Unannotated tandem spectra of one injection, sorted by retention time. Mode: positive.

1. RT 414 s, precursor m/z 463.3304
strong (>30%): 99.058 107.963 147.078 181.155 192.014 218.968 224.949 267.124 294.315 305.207 312.333 347.862 390.850 403.270 406.201 417.261 427.252 447.310 448.359 449.278 461.274 461.323

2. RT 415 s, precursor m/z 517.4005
strong (>30%): 104.107 179.106 247.166 378.202
medium (5-30%): 104.027 113.062 132.101 147.078 224.922 246.888 252.147 261.154 271.996 345.276 347.183 370.888 389.281 432.335 446.321 457.248 459.852 512.008

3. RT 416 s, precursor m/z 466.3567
strong (>30%): 294.315 295.319 312.326 464.317
medium (5-30%): 123.083 135.003 141.953 149.137 155.012 158.962 209.151 224.910 246.879 251.197 257.111 277.121 281.181 283.871 326.886 361.198 367.195 463.303

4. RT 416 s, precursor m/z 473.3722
strong (>30%): 135.121 171.005 195.091 197.075 217.082 244.897 267.157 269.139 275.163 277.207 283.113 307.109 312.099 329.135 337.173 344.880 354.324 370.873 397.365 407.168 414.328 471.265

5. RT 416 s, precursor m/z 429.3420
strong (>30%): 155.066 156.998 161.127 178.995 209.038 210.084 211.092 227.160 262.887 263.203 293.105 311.291 312.300 313.302 317.158 317.842 348.211 352.884 360.888 369.219 371.084 372.277

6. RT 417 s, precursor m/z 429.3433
strong (>30%): 189.042 303.132 311.294 312.301
medium (5-30%): 101.949 114.073 158.963 193.086 203.170 217.167 223.066 244.075 253.061 274.896 275.242 304.881 317.253 317.845 372.838 385.006 399.160 405.704

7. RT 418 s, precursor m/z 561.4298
strong (>30%): 125.062 140.957 158.960 159.117 195.096 235.129 249.069 289.907 293.162 294.903 299.077 302.030 349.184 405.158 421.773 430.838 431.817 435.257 484.915 516.014 559.300 559.364

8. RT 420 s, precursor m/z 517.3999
strong (>30%): 104.102 107.963 123.034 164.075 225.023 248.140 257.928 300.869 305.200 325.239 333.157 334.059 341.197 344.846 373.306 383.152 446.880 463.040 472.306 514.781 515.330 515.372

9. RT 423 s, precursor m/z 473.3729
strong (>30%): 113.059 136.906 137.041 158.971 200.949 209.119 259.122 280.874 293.166 294.927 330.866 334.882 340.933 343.318 348.121 360.944 378.845 387.328 394.118 413.194 416.282 471.230

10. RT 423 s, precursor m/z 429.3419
strong (>30%): 158.964 167.105 233.113 240.902 287.135 306.903 311.304 312.299 313.140 315.943 318.125 322.682 337.239 338.860 338.893 340.367 365.309 371.260 373.252 383.281 387.285 394.328

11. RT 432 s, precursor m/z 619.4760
strong (>30%): 158.964 211.069 211.129 235.144 288.932 310.879 332.954 351.258 356.872 370.864 375.281 430.160 431.280 446.266 471.835 498.849 528.814 549.190 555.068 576.234 604.418 617.864

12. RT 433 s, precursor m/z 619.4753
strong (>30%): 107.969 209.191 216.926 217.129 219.098 223.134 246.919 249.113 311.146 311.181 321.175 346.312 365.157 371.183 381.262 391.204 398.885 403.274 481.101 587.362 616.429 617.429

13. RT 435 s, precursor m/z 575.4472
strong (>30%): 107.967 215.130 249.106 261.115 306.948 337.165 341.190 364.932 374.896 385.868 386.185 405.018 421.181 428.800 432.268 459.305 477.776 480.826 490.325 527.342 558.374 572.324

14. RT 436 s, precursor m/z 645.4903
strong (>30%): 99.048 104.106 104.127 132.101 134.998 158.959 213.054 226.953 253.140 324.113 370.868 384.970 395.898 417.826 436.874 454.842 469.875 478.864 485.805 554.763 601.330 643.417

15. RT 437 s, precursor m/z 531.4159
strong (>30%): 107.963 177.075 232.907 244.078 248.171 249.047 261.862 278.175 284.115 308.893 317.249 336.191 349.299 354.230 392.788 419.308 423.054 441.867 443.023 474.311 496.829 529.296

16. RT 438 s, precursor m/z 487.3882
strong (>30%): 93.065 119.082 158.967 207.135 217.105 258.130 265.193 289.214 290.973 292.880 295.157 303.246 315.112 321.125 324.906 347.109 351.819 357.181 429.299 462.801 485.250 485.389

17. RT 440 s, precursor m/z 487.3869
strong (>30%): 124.043 158.969 197.083 209.087 235.172 254.120 276.171 282.146 285.166 291.910 303.159 309.870 321.136 325.153 365.127 372.830 381.880 392.875 399.200 400.880 421.316 485.279

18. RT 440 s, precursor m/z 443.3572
strong (>30%): 99.983 127.116 153.120 163.152 167.097 174.944 197.080 201.011 220.928 225.038 233.001 255.126 277.171 293.054 313.154 315.161 332.218 333.659 370.949 385.255 441.194 441.241

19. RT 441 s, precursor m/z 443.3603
strong (>30%): 58.909 111.041 116.080 136.059 159.117 181.082 195.098 203.101 209.078 234.105 261.127 262.151 280.910 301.149 311.290 358.230 371.232 374.884 385.173 401.341 429.298 441.294

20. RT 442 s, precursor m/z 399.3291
strong (>30%): 101.061 135.001 150.132 151.011 193.078 197.075 199.150 205.925 217.105 232.206 253.999 259.936 283.854 285.950 316.863 335.246 353.927 358.133 393.711

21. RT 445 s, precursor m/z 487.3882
strong (>30%): 195.055 222.143 237.136 253.134 282.906 292.087 315.809 317.136 327.177 330.906 347.124 351.905 383.149 383.177 425.243 428.858 431.335 433.292 436.825 470.242 471.270 485.793

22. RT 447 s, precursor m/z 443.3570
strong (>30%): 124.085 165.105 172.954 183.097 189.015 213.057 219.122 231.206 259.055 268.193 279.116 300.877 301.129 306.889 317.147 331.120 337.053 338.201 341.235 349.162 441.219 441.281

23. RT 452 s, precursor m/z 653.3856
strong (>30%): 310.140 321.093 326.166 349.203 365.172 365.260 366.870 378.883 379.247 385.118 398.301 403.182 504.261 549.330 557.295 575.316 593.321 594.316 595.323 604.780 635.345 636.322

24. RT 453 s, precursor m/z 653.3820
strong (>30%): 123.041 461.226 549.337 551.314 575.307 593.318 594.324 609.350 617.324 635.336
medium (5-30%): 99.044 158.964 185.133 211.106 226.950 312.155 350.818 372.952 429.232 465.231 550.338 566.980

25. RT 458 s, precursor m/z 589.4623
strong (>30%): 234.081 249.924 259.952 280.890 318.282 324.884 333.279 337.166 343.300 375.251 379.336 392.847 405.351 406.834 412.870 444.796 455.774 475.270 475.790 524.403 587.198 587.389

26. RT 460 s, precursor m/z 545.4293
strong (>30%): 111.077 168.113 175.060 191.075 204.958 210.924 269.178 319.191 371.164 376.829 380.889 407.196 412.943 430.867 462.763 468.849 480.334 503.225 507.309 507.340 517.861 543.364

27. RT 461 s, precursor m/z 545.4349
strong (>30%): 109.104 194.929 205.066 241.105 251.118 271.153 288.145 290.915 307.046 376.860 378.326 381.464 389.470 414.838 454.825 470.254 477.328 497.299 524.230 543.269

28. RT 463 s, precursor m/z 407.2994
strong (>30%): 135.003 149.022 149.054 203.099 224.910 252.093 281.172 295.154 295.676 296.156 351.173
medium (5-30%): 107.082 197.153 200.946 235.096 268.933 282.176 293.138 294.900 316.176 338.303 363.247

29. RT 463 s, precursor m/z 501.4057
strong (>30%): 107.969 158.959 163.073 181.083 191.097 238.950 278.880 279.156 291.142 295.143 305.193 309.163 337.195 358.167 368.905 399.212 425.227 438.844 443.313 445.317 465.335 483.357

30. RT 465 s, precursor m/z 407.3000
strong (>30%): 137.078 281.171 282.168 295.152
medium (5-30%): 123.036 149.022 197.016 214.926 224.903 226.907 242.926 257.145 263.206 265.111 279.168 295.186 296.159 297.242 341.234 359.191 405.246 405.334

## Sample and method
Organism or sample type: Acropora yongei
Instrument: maXis
Run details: material: coral tissue extract; extract: 70% methanol; method: C18 UPLC, positive ESI, maXis Q-TOF
Title: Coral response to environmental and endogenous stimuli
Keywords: coral, bleaching, growth, ontogeny
